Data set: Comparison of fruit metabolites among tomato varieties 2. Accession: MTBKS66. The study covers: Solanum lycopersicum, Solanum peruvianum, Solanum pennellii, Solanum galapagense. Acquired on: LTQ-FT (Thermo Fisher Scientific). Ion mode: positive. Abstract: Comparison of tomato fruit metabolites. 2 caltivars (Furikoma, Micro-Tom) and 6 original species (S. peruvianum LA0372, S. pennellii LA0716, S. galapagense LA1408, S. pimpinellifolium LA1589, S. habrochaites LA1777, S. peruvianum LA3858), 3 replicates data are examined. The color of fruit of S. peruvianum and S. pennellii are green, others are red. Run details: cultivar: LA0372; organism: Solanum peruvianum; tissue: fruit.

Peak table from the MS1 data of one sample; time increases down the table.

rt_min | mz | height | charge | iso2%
3.52 | 267.951 | 5.8e4 | - | -
3.52 | 415.200 | 2.0e4 | - | -
3.52 | 269.949 | 1.5e4 | - | -
3.52 | 1103.717 | 1.5e4 | - | -
3.52 | 313.993 | 1.3e4 | - | -
3.52 | 610.263 | 1.1e4 | - | -
3.52 | 821.415 | 1.1e4 | 2 | -
3.52 | 378.031 | 8.8e3 | - | -
3.52 | 359.750 | 8.2e3 | - | -
3.52 | 810.969 | 4.8e3 | - | -
3.55 | 553.265 | 3.4e4 | 3 | -
3.55 | 539.618 | 9.4e3 | - | -
3.55 | 215.850 | 7.1e3 | - | -
3.61 | 269.948 | 1.5e4 | - | -
3.63 | 377.042 | 7.6e3 | - | -
3.63 | 309.001 | 6.1e3 | - | -
3.66 | 1114.566 | 1.0e4 | - | -
3.66 | 625.279 | 8.6e3 | - | -
3.66 | 1119.735 | 8.2e3 | - | -
3.69 | 1139.663 | 1.2e4 | - | -
3.69 | 269.813 | 1.0e4 | - | -
3.69 | 609.242 | 9.0e3 | - | -
3.69 | 818.396 | 5.0e3 | - | -
3.69 | 310.998 | 4.6e3 | - | -
3.72 | 312.999 | 1.6e4 | - | -
3.72 | 1361.268 | 1.2e4 | - | -
3.72 | 415.450 | 1.1e4 | - | -
3.72 | 1219.570 | 7.2e3 | - | -
3.72 | 843.460 | 5.0e3 | - | -
3.72 | 266.958 | 4.2e3 | - | -
3.75 | 553.932 | 1.2e4 | - | -
3.86 | 379.040 | 8.5e3 | - | -
3.86 | 541.283 | 6.0e3 | - | -
3.88 | 376.039 | 5.5e4 | - | -
3.88 | 810.378 | 4.2e4 | 2 | -
3.88 | 269.813 | 1.1e4 | - | -
3.88 | 269.810 | 1.0e4 | - | -
3.88 | 359.743 | 9.2e3 | - | -
3.88 | 179.875 | 7.2e3 | - | -
3.88 | 811.887 | 7.1e3 | - | -
3.88 | 265.952 | 6.8e3 | - | -
3.88 | 309.957 | 5.3e3 | - | -
3.91 | 810.938 | 2.3e4 | - | -
3.91 | 811.451 | 5.8e3 | - | -
3.99 | 1115.073 | 1.3e4 | - | -
3.99 | 821.913 | 7.2e3 | - | -
4.05 | 1103.719 | 1.3e4 | - | -
4.05 | 539.624 | 9.1e3 | - | -
4.05 | 379.040 | 5.5e3 | - | -
4.08 | 1124.698 | 1.8e4 | - | -
4.08 | 313.992 | 1.2e4 | - | -
4.08 | 376.034 | 1.0e4 | - | -
4.14 | 376.039 | 5.0e4 | - | -
4.14 | 812.925 | 9.1e3 | - | -
4.14 | 811.439 | 8.7e3 | - | -
4.14 | 835.413 | 6.7e3 | - | -
4.16 | 540.616 | 1.9e4 | - | -
4.16 | 610.263 | 1.1e4 | - | -
4.16 | 359.746 | 1.0e4 | - | -
4.16 | 1080.560 | 8.6e3 | - | -
4.16 | 378.031 | 7.5e3 | - | -
4.16 | 641.274 | 7.1e3 | - | -
4.16 | 609.317 | 6.9e3 | - | -
4.19 | 265.954 | 6.3e4 | 1 | 101
4.19 | 1101.713 | 6.2e4 | 1 | -
4.19 | 378.036 | 5.8e4 | - | -
4.19 | 818.923 | 5.4e4 | - | -
4.19 | 309.005 | 5.2e4 | - | -
4.19 | 570.328 | 3.6e4 | 1 | -
4.19 | 553.600 | 2.9e4 | 3 | -
4.19 | 269.948 | 1.6e4 | - | -
4.19 | 811.385 | 1.5e4 | - | -
4.19 | 415.450 | 1.4e4 | - | -
4.19 | 821.413 | 1.1e4 | - | -
4.19 | 1361.760 | 8.6e3 | - | -
4.19 | 1361.293 | 8.4e3 | - | -
4.19 | 830.400 | 7.2e3 | - | -
4.19 | 307.991 | 5.3e3 | - | -
4.19 | 308.009 | 4.6e3 | - | -
4.19 | 570.818 | 4.4e3 | - | -
4.22 | 1495.780 | 7.9e3 | - | -
4.22 | 579.271 | 6.2e3 | - | -
4.31 | 310.001 | 2.6e4 | - | -
4.31 | 1361.771 | 9.3e3 | - | -
4.31 | 311.998 | 5.3e3 | - | -
4.34 | 235.183 | 1.5e4 | - | -
4.34 | 610.243 | 4.5e3 | - | -
4.34 | 818.893 | 3.8e3 | - | -
4.40 | 1217.566 | 2.0e4 | - | -
4.40 | 380.034 | 1.5e4 | - | -
4.40 | 1361.269 | 1.4e4 | - | -
4.40 | 810.346 | 8.4e3 | - | -
4.40 | 1124.648 | 5.4e3 | - | -
4.40 | 553.586 | 5.0e3 | - | -
4.40 | 312.005 | 4.8e3 | - | -
4.40 | 810.846 | 3.4e3 | - | -
4.42 | 265.950 | 4.8e3 | - | -
4.48 | 1217.508 | 4.2e3 | - | -
4.51 | 810.466 | 6.4e3 | - | -
4.54 | 1361.795 | 5.5e3 | - | -
